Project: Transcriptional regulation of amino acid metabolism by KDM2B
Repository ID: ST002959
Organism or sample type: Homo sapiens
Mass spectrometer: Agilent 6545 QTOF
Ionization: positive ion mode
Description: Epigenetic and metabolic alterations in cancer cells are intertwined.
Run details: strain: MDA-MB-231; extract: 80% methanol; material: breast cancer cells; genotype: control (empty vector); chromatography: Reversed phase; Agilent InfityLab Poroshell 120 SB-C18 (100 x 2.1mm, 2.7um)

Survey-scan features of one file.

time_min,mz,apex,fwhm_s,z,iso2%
17.28,127.1115,3.0e5,4,-,-
17.29,360.3613,2.5e5,53,-,-
17.29,300.2605,2.2e5,4,-,-
17.29,336.3097,2.1e5,11,-,-
17.29,460.2919,1.8e5,6,-,-
17.30,380.3358,3.3e5,6,-,-
17.30,440.2658,3.2e5,6,-,-
17.30,172.9874,1.7e5,9,-,-
17.33,496.3390,1.1e6,5,1,-
17.34,424.3624,4.7e5,9,-,-
17.34,503.1475,2.0e5,5,-,-
17.35,468.3885,6.9e5,8,1,-
17.36,272.2572,4.4e5,6,-,-
17.36,290.2676,4.4e5,5,-,-
17.37,688.5196,9.9e5,8,1,11
17.37,512.4151,9.5e5,8,1,-
17.37,381.3826,5.1e5,9,1,-
17.37,450.3560,2.5e5,62,-,-
17.37,398.3619,1.7e5,9,-,-
17.38,556.4404,1.1e6,8,1,-
17.38,181.0491,6.7e5,7,-,-
17.38,732.5459,6.0e5,8,1,-
17.38,413.2656,2.4e5,6,-,-
17.38,776.5729,2.3e5,8,1,-
17.38,389.2679,1.7e5,8,-,-
17.38,500.3358,1.6e5,3,-,-
17.40,600.4679,1.4e6,8,1,-
17.40,255.2313,1.1e6,5,1,-
17.40,292.2832,6.0e5,4,-,-
17.40,275.2569,6.0e5,3,-,-
17.41,644.4926,1.4e6,8,1,-
17.41,173.0283,2.0e5,24,-,-
17.42,242.2467,1.5e6,4,1,-
17.42,709.5130,8.8e5,25,1,-
17.42,736.5399,8.3e5,24,1,15
17.42,627.4667,1.8e5,8,1,-
17.43,319.2833,2.7e5,4,-,-
17.44,316.2832,1.3e6,4,1,-
17.44,269.2467,6.9e5,5,1,-
17.44,281.2468,6.7e5,6,-,-
17.44,682.4864,4.4e5,24,-,-
17.44,422.2890,4.1e5,4,1,-
17.44,263.2356,3.2e5,5,-,-
17.44,765.5761,2.3e5,19,-,-
17.44,321.2393,2.0e5,5,-,-
17.44,405.2624,1.7e5,4,-,-
17.44,287.2572,1.7e5,3,-,-
17.45,380.3358,6.2e5,5,1,-
17.45,417.3349,2.0e5,9,-,-
17.47,330.2623,2.3e5,3,-,-
17.48,283.2622,1.5e6,6,1,-
17.48,286.2733,2.7e5,6,-,-
17.48,302.2679,2.4e5,5,-,-
17.48,348.2738,2.3e5,4,-,-
17.49,336.3248,1.3e6,7,1,-
17.49,424.3625,6.2e5,3,-,-
17.49,750.5566,2.7e5,25,-,-
17.49,334.2940,1.9e5,5,-,-
17.50,414.2992,8.1e5,3,1,-
17.50,468.3886,5.1e5,3,-,-
17.50,764.5729,3.7e5,26,-,-
17.50,482.3682,1.6e5,48,-,-
17.51,389.2680,4.4e5,3,1,-
17.51,208.0106,3.0e5,186,-,-
17.51,143.9585,2.0e5,434,-,-
17.51,329.2677,1.7e5,16,-,-
17.51,685.4342,1.6e5,24,-,-
17.52,554.1743,3.1e5,5,1,46
17.54,342.3357,1.6e5,8,-,-
17.55,522.3543,9.6e5,5,1,-
17.55,371.3147,8.5e5,6,1,-
17.55,665.4576,7.9e5,25,-,-
17.55,534.4343,6.7e5,19,1,10
17.55,388.3408,6.6e5,6,-,-
17.55,280.2629,5.6e5,4,-,-
17.55,416.3727,2.7e5,9,-,-
17.55,357.3100,2.0e5,4,-,-
17.56,386.3617,7.6e5,13,-,-
17.57,352.3200,1.5e6,7,1,-
17.57,387.3648,6.1e5,62,-,-
17.58,397.3780,1.8e5,5,-,-
17.59,103.1311,1.5e6,227,-,-
17.59,227.2109,1.8e5,75,-,-
17.61,414.4110,3.7e5,34,-,-
17.61,275.1632,2.1e5,20,-,-
17.61,906.5717,1.9e5,5,1,-
17.63,314.2682,5.2e5,4,-,-
17.63,334.2936,2.8e5,6,-,-
17.63,317.2673,2.5e5,3,-,-
17.64,284.2657,2.1e5,19,-,-
17.64,269.2466,2.0e5,7,-,-
17.65,368.4243,8.4e5,5,1,-
17.65,313.2728,7.4e5,6,-,-
17.65,316.2831,7.3e5,8,-,-
17.65,255.2312,6.4e5,5,-,-
17.65,272.2572,6.2e5,5,-,-
17.65,472.4529,5.1e5,84,1,-
17.65,350.3257,4.8e5,10,1,-
17.65,344.3146,2.6e5,8,-,-
17.65,253.2518,1.9e5,5,-,-
